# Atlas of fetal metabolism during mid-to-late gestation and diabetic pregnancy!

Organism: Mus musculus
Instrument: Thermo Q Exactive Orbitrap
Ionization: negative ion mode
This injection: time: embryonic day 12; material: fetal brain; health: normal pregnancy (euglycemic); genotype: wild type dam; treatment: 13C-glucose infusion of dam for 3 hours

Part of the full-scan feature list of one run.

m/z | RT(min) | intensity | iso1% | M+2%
278.997 | 7.32 | 1.1e5 | - | -
880.145 | 7.32 | 1.1e5 | - | -
299.030 | 7.32 | 8.7e4 | - | -
277.057 | 7.32 | 8.5e4 | - | -
182.955 | 7.32 | 7.7e4 | - | -
131.057 | 7.32 | 7.5e4 | - | -
886.199 | 7.32 | 7.2e4 | - | -
402.162 | 7.32 | 7.1e4 | - | -
236.003 | 7.32 | 7.1e4 | - | -
238.019 | 7.32 | 7.1e4 | - | -
130.044 | 7.32 | 6.9e4 | - | -
380.089 | 7.32 | 5.7e4 | - | -
175.010 | 7.32 | 5.3e4 | - | -
632.113 | 7.32 | 4.5e4 | - | -
175.059 | 7.32 | 4.1e4 | - | -
185.153 | 7.32 | 3.4e4 | - | -
145.084 | 7.32 | 3.3e4 | - | -
212.997 | 7.32 | 3.2e4 | - | -
278.000 | 7.32 | 3.0e4 | - | -
179.995 | 7.32 | 3.0e4 | - | -
381.029 | 7.32 | 2.9e4 | - | -
243.017 | 7.32 | 2.8e4 | - | -
190.034 | 7.37 | 1.8e5 | - | -
511.158 | 7.37 | 1.7e5 | - | -
99.007 | 7.37 | 1.4e5 | - | -
358.044 | 7.37 | 1.2e5 | - | -
636.172 | 7.37 | 1.1e5 | - | -
365.034 | 7.37 | 9.7e4 | - | -
112.986 | 7.37 | 9.3e4 | - | -
152.042 | 7.37 | 9.2e4 | - | -
386.144 | 7.37 | 9.2e4 | - | -
261.130 | 7.37 | 8.5e4 | - | -
349.039 | 7.37 | 8.1e4 | - | -
912.125 | 7.37 | 6.5e4 | - | -
202.070 | 7.37 | 5.9e4 | - | -
145.106 | 7.37 | 5.7e4 | - | -
429.148 | 7.37 | 4.9e4 | - | -
89.036 | 7.37 | 4.4e4 | - | -
892.254 | 7.37 | 3.7e4 | - | -
382.061 | 7.37 | 3.7e4 | - | -
185.055 | 7.37 | 3.5e4 | - | -
387.076 | 7.43 | 2.3e5 | - | -
175.015 | 7.43 | 2.2e5 | - | -
337.087 | 7.43 | 1.8e5 | - | -
73.568 | 7.43 | 1.2e5 | - | -
228.079 | 7.43 | 1.1e5 | - | -
319.076 | 7.43 | 1.1e5 | - | -
793.167 | 7.43 | 1.1e5 | 40 | -
350.047 | 7.43 | 1.0e5 | - | -
125.016 | 7.43 | 1.0e5 | - | -
88.029 | 7.43 | 7.7e4 | - | -
761.186 | 7.43 | 7.0e4 | - | -
176.020 | 7.43 | 5.8e4 | - | -
401.054 | 7.43 | 5.6e4 | - | -
149.073 | 7.43 | 5.2e4 | - | -
253.055 | 7.43 | 4.8e4 | - | -
191.054 | 7.43 | 4.7e4 | - | -
256.059 | 7.43 | 3.5e4 | - | -
341.070 | 7.43 | 3.1e4 | - | -
241.010 | 7.48 | 2.2e5 | 24 | -
175.048 | 7.48 | 2.2e5 | - | -
383.044 | 7.48 | 1.5e5 | 23 | -
175.000 | 7.48 | 1.3e5 | - | -
121.039 | 7.48 | 1.1e5 | - | -
174.995 | 7.48 | 1.0e5 | - | -
145.055 | 7.48 | 9.9e4 | - | -
323.071 | 7.48 | 9.7e4 | - | -
667.115 | 7.48 | 9.5e4 | - | -
182.990 | 7.48 | 9.2e4 | - | -
174.961 | 7.48 | 9.1e4 | - | -
341.049 | 7.48 | 7.8e4 | - | -
378.070 | 7.48 | 7.3e4 | - | -
195.042 | 7.48 | 5.8e4 | - | -
305.061 | 7.48 | 5.6e4 | - | -
173.044 | 7.48 | 5.4e4 | - | -
125.034 | 7.48 | 5.3e4 | - | -
113.022 | 7.48 | 5.2e4 | - | -
174.992 | 7.48 | 4.8e4 | - | -
808.167 | 7.48 | 4.3e4 | - | -
163.059 | 7.48 | 3.9e4 | - | -
195.022 | 7.48 | 3.9e4 | - | -
73.567 | 7.48 | 3.7e4 | - | -
413.154 | 7.48 | 3.5e4 | - | -
652.098 | 7.48 | 3.2e4 | - | -
94.990 | 7.48 | 2.9e4 | - | -
261.148 | 7.48 | 2.0e4 | - | -
385.060 | 7.53 | 2.0e5 | - | -
167.042 | 7.53 | 8.7e4 | - | -
365.133 | 7.53 | 8.6e4 | - | -
292.057 | 7.53 | 8.6e4 | - | -
253.000 | 7.53 | 7.5e4 | - | -
279.075 | 7.53 | 6.1e4 | - | -
356.974 | 7.53 | 3.8e4 | - | -
394.097 | 7.53 | 3.7e4 | - | -
110.006 | 7.53 | 3.2e4 | - | -
266.087 | 7.53 | 2.4e4 | - | -
369.065 | 7.53 | 2.1e4 | - | -
471.102 | 7.58 | 1.5e5 | - | -
188.102 | 7.58 | 1.3e5 | - | -
377.000 | 7.58 | 8.1e4 | - | -
321.128 | 7.58 | 7.9e4 | - | -
196.027 | 7.58 | 6.8e4 | - | -
399.093 | 7.58 | 6.5e4 | - | -
301.980 | 7.58 | 5.5e4 | - | -
433.084 | 7.58 | 4.7e4 | - | -
122.031 | 7.58 | 3.4e4 | - | -
337.039 | 7.58 | 3.0e4 | - | -
184.951 | 7.58 | 2.9e4 | - | -
395.061 | 7.58 | 2.2e4 | - | -
322.076 | 7.63 | 2.0e5 | 29 | 20
271.059 | 7.63 | 1.7e5 | 28 | 21
221.075 | 7.63 | 1.7e5 | 22 | -
293.041 | 7.63 | 1.6e5 | - | -
175.032 | 7.63 | 1.1e5 | - | -
217.081 | 7.63 | 7.8e4 | - | -
390.078 | 7.63 | 4.5e4 | - | -
295.092 | 7.63 | 3.8e4 | - | -
432.126 | 7.63 | 3.2e4 | - | -
328.057 | 7.63 | 2.7e4 | - | -
264.107 | 7.68 | 1.8e5 | - | -
263.008 | 7.68 | 1.6e5 | - | -
130.999 | 7.68 | 1.0e5 | - | -
289.069 | 7.68 | 9.3e4 | - | -
145.049 | 7.68 | 8.7e4 | - | -
339.061 | 7.68 | 7.0e4 | - | -
166.016 | 7.68 | 6.7e4 | - | -
193.034 | 7.68 | 6.7e4 | - | -
328.126 | 7.68 | 6.1e4 | - | -
324.092 | 7.68 | 5.3e4 | - | -
321.064 | 7.68 | 3.4e4 | - | -
386.128 | 7.68 | 3.3e4 | - | -
251.051 | 7.68 | 3.2e4 | - | -
189.039 | 7.68 | 2.6e4 | - | -
292.079 | 7.73 | 2.3e5 | - | -
307.113 | 7.73 | 2.0e5 | 14 | -
151.060 | 7.73 | 1.5e5 | - | -
444.169 | 7.73 | 1.5e5 | - | -
152.533 | 7.73 | 1.4e5 | - | -
292.066 | 7.73 | 1.3e5 | - | -
315.079 | 7.73 | 1.1e5 | - | -
489.139 | 7.73 | 9.9e4 | - | -
454.124 | 7.73 | 8.4e4 | - | -
148.099 | 7.73 | 7.3e4 | - | -
191.065 | 7.73 | 6.8e4 | - | -
317.086 | 7.73 | 6.7e4 | - | -
302.097 | 7.73 | 6.2e4 | - | -
183.028 | 7.73 | 5.5e4 | - | -
170.044 | 7.73 | 4.9e4 | - | -
291.076 | 7.73 | 4.9e4 | - | -
322.067 | 7.73 | 3.0e4 | - | -
91.038 | 7.73 | 2.8e4 | - | -
146.020 | 7.78 | 2.1e5 | - | -
95.960 | 7.78 | 1.5e5 | - | -
119.033 | 7.78 | 1.5e5 | - | -
282.027 | 7.78 | 1.1e5 | - | -
637.188 | 7.78 | 9.4e4 | 40 | -
244.020 | 7.78 | 8.6e4 | - | -
313.126 | 7.78 | 8.0e4 | - | -
316.082 | 7.78 | 6.5e4 | - | -
490.137 | 7.78 | 5.4e4 | - | -
144.065 | 7.78 | 5.1e4 | - | -
148.026 | 7.78 | 4.9e4 | - | -
214.081 | 7.78 | 4.7e4 | - | -
147.023 | 7.78 | 4.4e4 | - | -
301.113 | 7.78 | 4.1e4 | - | -
498.144 | 7.78 | 3.8e4 | - | -
184.987 | 7.78 | 3.4e4 | - | -
276.109 | 7.78 | 3.3e4 | - | -
359.166 | 7.78 | 3.2e4 | - | -
272.087 | 7.78 | 2.6e4 | - | -
86.023 | 7.78 | 2.3e4 | - | -
249.148 | 7.78 | 2.2e4 | - | -
152.000 | 7.83 | 2.3e5 | - | -
146.031 | 7.83 | 2.3e5 | - | -
146.056 | 7.83 | 2.1e5 | - | -
293.097 | 7.83 | 2.1e5 | - | -
96.978 | 7.83 | 2.0e5 | - | -
244.098 | 7.83 | 1.9e5 | - | -
295.104 | 7.83 | 1.2e5 | 27 | -
361.100 | 7.83 | 1.2e5 | - | -
135.038 | 7.83 | 1.0e5 | - | -
294.101 | 7.83 | 1.0e5 | - | -
204.050 | 7.83 | 9.1e4 | - | -
278.050 | 7.83 | 7.8e4 | - | -
349.118 | 7.83 | 6.0e4 | - | -
337.126 | 7.83 | 5.3e4 | - | -
147.060 | 7.83 | 4.8e4 | - | -
173.055 | 7.83 | 4.8e4 | - | -
128.049 | 7.83 | 4.0e4 | - | -
250.091 | 7.83 | 3.5e4 | - | -
302.053 | 7.83 | 2.0e4 | - | -
659.227 | 7.88 | 2.3e5 | 56 | 71
244.069 | 7.88 | 2.0e5 | - | -
476.162 | 7.88 | 1.7e5 | - | -
200.054 | 7.88 | 1.5e5 | - | -
226.047 | 7.88 | 1.3e5 | - | -
477.165 | 7.88 | 1.1e5 | - | -
842.292 | 7.88 | 1.1e5 | 54 | 61
71.012 | 7.88 | 1.0e5 | - | -
512.174 | 7.88 | 1.0e5 | 43 | 28
287.099 | 7.88 | 9.2e4 | - | -
351.091 | 7.88 | 8.8e4 | - | -
170.032 | 7.88 | 7.9e4 | - | -
243.957 | 7.88 | 6.9e4 | - | -
105.064 | 7.88 | 6.8e4 | - | -
544.164 | 7.88 | 6.2e4 | - | -
357.132 | 7.88 | 6.2e4 | - | -
218.034 | 7.88 | 6.1e4 | - | -
182.029 | 7.88 | 6.0e4 | - | -
182.083 | 7.88 | 5.3e4 | - | -
107.044 | 7.88 | 5.0e4 | - | -
201.058 | 7.88 | 4.9e4 | - | -
209.068 | 7.88 | 4.5e4 | - | -
469.123 | 7.88 | 4.1e4 | - | -
138.978 | 7.88 | 3.7e4 | - | -
449.104 | 7.88 | 3.5e4 | - | -
293.069 | 7.88 | 3.3e4 | - | -
214.011 | 7.88 | 3.3e4 | - | -
727.229 | 7.88 | 3.2e4 | - | -
202.061 | 7.88 | 3.2e4 | - | -
118.950 | 7.88 | 3.0e4 | - | -
158.125 | 7.88 | 2.6e4 | - | -
174.030 | 7.93 | 2.1e5 | - | -
146.053 | 7.93 | 2.0e5 | - | -
548.187 | 7.93 | 1.9e5 | - | -
146.068 | 7.93 | 1.8e5 | - | -
146.033 | 7.93 | 1.7e5 | - | -
98.972 | 7.93 | 1.7e5 | - | -
695.240 | 7.93 | 1.5e5 | 41 | -
132.010 | 7.93 | 1.3e5 | - | -
294.049 | 7.93 | 1.2e5 | - | -
245.055 | 7.93 | 1.2e5 | - | -
478.168 | 7.93 | 1.0e5 | 43 | -
242.078 | 7.93 | 9.3e4 | - | -
180.950 | 7.93 | 7.5e4 | - | -
169.029 | 7.93 | 7.4e4 | - | -
154.025 | 7.93 | 7.3e4 | - | -
147.095 | 7.93 | 6.9e4 | - | -
247.092 | 7.93 | 6.2e4 | - | -
147.000 | 7.93 | 5.7e4 | - | -
167.033 | 7.93 | 5.3e4 | - | -
408.128 | 7.93 | 5.3e4 | - | -
147.069 | 7.93 | 5.2e4 | - | -
147.036 | 7.93 | 5.1e4 | - | -
72.007 | 7.93 | 4.4e4 | - | -
257.089 | 7.93 | 4.4e4 | - | -
673.242 | 7.93 | 3.2e4 | - | -
243.073 | 7.93 | 2.8e4 | - | -
215.066 | 7.93 | 2.6e4 | - | -
174.099 | 7.98 | 2.2e5 | - | -
146.057 | 7.98 | 1.8e5 | - | -
173.977 | 7.98 | 1.4e5 | - | -
132.021 | 7.98 | 1.2e5 | - | -
174.049 | 7.98 | 1.1e5 | - | -
96.993 | 7.98 | 1.1e5 | - | -
146.029 | 7.98 | 8.6e4 | - | -
96.974 | 7.98 | 6.3e4 | - | -
96.962 | 7.98 | 5.5e4 | - | -
132.007 | 7.98 | 4.9e4 | - | -
266.040 | 7.98 | 4.7e4 | - | -
244.111 | 7.98 | 4.2e4 | - | -
267.072 | 7.98 | 3.9e4 | - | -
158.080 | 7.98 | 3.8e4 | - | -
182.945 | 7.98 | 3.2e4 | - | -
241.216 | 7.98 | 2.6e4 | - | -
184.000 | 7.98 | 2.1e4 | - | -
193.106 | 7.98 | 1.9e4 | - | -
156.028 | 8.03 | 2.3e5 | - | -
132.033 | 8.03 | 1.2e5 | - | -
96.958 | 8.03 | 1.2e5 | - | -
132.069 | 8.03 | 1.1e5 | - | -
132.018 | 8.03 | 8.3e4 | - | -
343.089 | 8.03 | 7.9e4 | - | -
382.098 | 8.03 | 5.7e4 | - | -
132.035 | 8.03 | 5.2e4 | - | -
490.177 | 8.03 | 4.3e4 | - | -
279.081 | 8.03 | 4.0e4 | - | -
423.027 | 8.03 | 4.0e4 | - | -
213.015 | 8.03 | 3.9e4 | - | -
160.081 | 8.03 | 3.8e4 | - | -
134.029 | 8.03 | 3.8e4 | - | -
134.051 | 8.03 | 3.4e4 | - | -
182.979 | 8.03 | 3.2e4 | - | -
283.103 | 8.03 | 3.1e4 | - | -
171.076 | 8.03 | 3.0e4 | - | -
90.045 | 8.03 | 2.6e4 | - | -
259.005 | 8.03 | 2.4e4 | - | -
334.123 | 8.08 | 2.1e5 | 15 | -
175.036 | 8.08 | 2.1e5 | - | -
178.053 | 8.08 | 2.0e5 | - | -
174.101 | 8.08 | 1.8e5 | - | -
142.049 | 8.08 | 1.8e5 | - | -
173.979 | 8.08 | 1.4e5 | - | -
182.934 | 8.08 | 9.7e4 | - | -
174.026 | 8.08 | 9.2e4 | - | -
357.104 | 8.08 | 8.6e4 | - | -
182.988 | 8.08 | 8.5e4 | - | -
89.042 | 8.08 | 7.6e4 | - | -
645.211 | 8.08 | 6.5e4 | - | -
462.146 | 8.08 | 5.3e4 | - | -
182.042 | 8.08 | 3.8e4 | - | -
647.217 | 8.08 | 3.5e4 | - | -
132.023 | 8.13 | 2.0e5 | - | -
132.024 | 8.13 | 1.6e5 | - | -
131.081 | 8.13 | 9.5e4 | - | -
301.063 | 8.13 | 8.4e4 | - | -
133.025 | 8.13 | 8.3e4 | - | -
132.039 | 8.13 | 7.6e4 | - | -
397.127 | 8.13 | 6.9e4 | - | -
349.086 | 8.13 | 5.9e4 | - | -
247.038 | 8.13 | 5.7e4 | - | -
283.096 | 8.13 | 4.7e4 | - | -
177.039 | 8.13 | 4.6e4 | - | -
303.070 | 8.13 | 3.2e4 | - | -
304.076 | 8.13 | 2.6e4 | - | -
174.066 | 8.18 | 1.6e5 | - | -
287.048 | 8.18 | 1.4e5 | - | -
131.033 | 8.18 | 1.3e5 | - | -
154.010 | 8.18 | 1.2e5 | - | -
132.047 | 8.18 | 1.0e5 | - | -
190.988 | 8.18 | 6.8e4 | - | -
288.051 | 8.18 | 6.5e4 | - | -
147.008 | 8.18 | 5.6e4 | - | -
374.084 | 8.18 | 5.5e4 | - | -
354.070 | 8.18 | 4.8e4 | - | -
337.076 | 8.18 | 4.8e4 | - | -
392.094 | 8.18 | 4.5e4 | - | -
129.001 | 8.18 | 3.3e4 | - | -
236.076 | 8.18 | 3.3e4 | - | -
318.057 | 8.18 | 3.1e4 | - | -
220.145 | 8.18 | 2.6e4 | - | -
156.065 | 8.18 | 2.5e4 | - | -
319.076 | 8.18 | 2.5e4 | - | -
384.076 | 8.24 | 2.1e5 | - | -
162.039 | 8.24 | 1.2e5 | - | -
306.049 | 8.24 | 8.0e4 | - | -
83.012 | 8.24 | 7.5e4 | - | -
218.029 | 8.24 | 4.9e4 | - | -
307.052 | 8.24 | 4.3e4 | - | -
304.059 | 8.24 | 3.7e4 | - | -
186.039 | 8.24 | 2.2e4 | - | -
274.103 | 8.29 | 2.3e5 | 16 | 13
85.028 | 8.29 | 2.1e5 | - | -
280.102 | 8.29 | 1.8e5 | - | -
99.007 | 8.29 | 1.7e5 | - | -
80.973 | 8.29 | 1.5e5 | - | -
558.061 | 8.29 | 1.0e5 | - | -
337.039 | 8.29 | 9.7e4 | - | -
343.018 | 8.29 | 7.2e4 | - | -
80.963 | 8.29 | 4.9e4 | - | -
341.107 | 8.29 | 4.3e4 | - | -
181.013 | 8.29 | 4.2e4 | - | -
208.045 | 8.29 | 3.9e4 | - | -
209.062 | 8.29 | 3.7e4 | - | -
248.982 | 8.29 | 3.6e4 | - | -
144.028 | 8.29 | 3.4e4 | - | -
260.022 | 8.29 | 3.0e4 | - | -
209.018 | 8.29 | 2.9e4 | - | -
364.983 | 8.29 | 2.7e4 | - | -
185.055 | 8.29 | 2.2e4 | - | -
393.092 | 8.34 | 2.0e5 | - | -
409.040 | 8.34 | 1.6e5 | - | -
224.022 | 8.34 | 1.6e5 | 26 | -
427.051 | 8.34 | 1.5e5 | - | -
366.041 | 8.34 | 1.1e5 | - | -
273.000 | 8.34 | 9.2e4 | - | -
291.011 | 8.34 | 9.2e4 | - | -
203.065 | 8.34 | 9.0e4 | - | -
355.050 | 8.34 | 8.2e4 | - | -
391.030 | 8.34 | 5.9e4 | - | -
182.897 | 8.34 | 5.8e4 | - | -
390.979 | 8.34 | 5.8e4 | - | -
313.002 | 8.34 | 5.7e4 | - | -
149.032 | 8.34 | 5.4e4 | - | -
190.948 | 8.34 | 4.7e4 | - | -
426.052 | 8.34 | 4.4e4 | - | -
247.064 | 8.34 | 4.4e4 | - | -
408.044 | 8.34 | 4.3e4 | - | -
343.064 | 8.34 | 3.4e4 | - | -
206.065 | 8.34 | 2.9e4 | - | -
302.978 | 8.34 | 2.9e4 | - | -
150.993 | 8.39 | 2.1e5 | - | -
160.023 | 8.39 | 9.1e4 | - | -
604.127 | 8.39 | 8.7e4 | - | -
144.005 | 8.39 | 7.9e4 | - | -
229.081 | 8.39 | 7.5e4 | - | -
190.991 | 8.39 | 6.4e4 | - | -
288.004 | 8.39 | 5.0e4 | - | -
147.010 | 8.39 | 4.8e4 | - | -
593.075 | 8.39 | 4.6e4 | - | -
129.002 | 8.39 | 3.3e4 | - | -
450.063 | 8.39 | 3.1e4 | - | -
458.076 | 8.39 | 3.0e4 | - | -
143.914 | 8.39 | 2.4e4 | - | -
151.990 | 8.39 | 2.2e4 | - | -
209.995 | 8.44 | 2.2e5 | - | -
119.024 | 8.44 | 2.0e5 | - | -
443.044 | 8.44 | 1.8e5 | - | -
248.040 | 8.44 | 1.8e5 | 16 | -
210.037 | 8.44 | 1.7e5 | - | -
